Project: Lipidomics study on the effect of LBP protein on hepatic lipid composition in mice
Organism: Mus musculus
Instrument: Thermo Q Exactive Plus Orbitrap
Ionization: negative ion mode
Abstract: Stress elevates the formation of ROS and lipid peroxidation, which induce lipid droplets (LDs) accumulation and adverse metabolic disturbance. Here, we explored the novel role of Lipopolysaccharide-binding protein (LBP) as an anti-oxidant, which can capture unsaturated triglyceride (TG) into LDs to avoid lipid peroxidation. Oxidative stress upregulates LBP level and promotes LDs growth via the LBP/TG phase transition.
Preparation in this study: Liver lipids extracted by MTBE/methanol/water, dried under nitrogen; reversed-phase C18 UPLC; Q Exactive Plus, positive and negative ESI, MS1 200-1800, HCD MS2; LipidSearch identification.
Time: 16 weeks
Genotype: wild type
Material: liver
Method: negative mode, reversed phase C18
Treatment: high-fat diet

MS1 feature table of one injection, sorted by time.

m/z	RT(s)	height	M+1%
241.1790	749	6.4e4	-
221.1527	749	6.2e4	-
906.6003	749	5.8e4	-
215.0656	749	5.5e4	-
238.8684	749	5.2e4	-
1109.5556	749	5.2e4	-
214.9888	749	4.8e4	-
201.9391	749	4.4e4	-
283.2259	749	4.2e4	-
390.9036	749	4.2e4	-
229.9353	749	4.2e4	-
253.1063	749	4.0e4	-
233.9285	749	4.0e4	-
205.0699	749	3.8e4	-
1171.5896	750	2.0e5	54
1097.5864	750	1.8e5	63
505.3294	750	1.4e5	31
236.1037	750	1.1e5	-
1239.5784	750	1.0e5	51
1181.5477	750	7.4e4	-
215.0237	750	6.6e4	-
460.3272	750	6.5e4	-
309.1688	750	6.1e4	-
227.1631	750	6.0e4	-
1161.5594	750	5.7e4	-
513.3395	750	5.1e4	-
283.1531	750	4.8e4	-
299.2207	750	4.8e4	-
406.8780	750	4.7e4	-
380.2692	750	4.7e4	-
269.1377	750	4.6e4	-
356.9192	750	4.4e4	-
363.8739	750	4.3e4	-
527.3558	750	3.9e4	-
709.5393	752	2.2e5	51
1093.5741	752	1.0e5	-
208.0631	752	6.4e4	-
273.1326	752	4.9e4	-
275.1482	752	4.4e4	-
231.0028	752	4.2e4	-
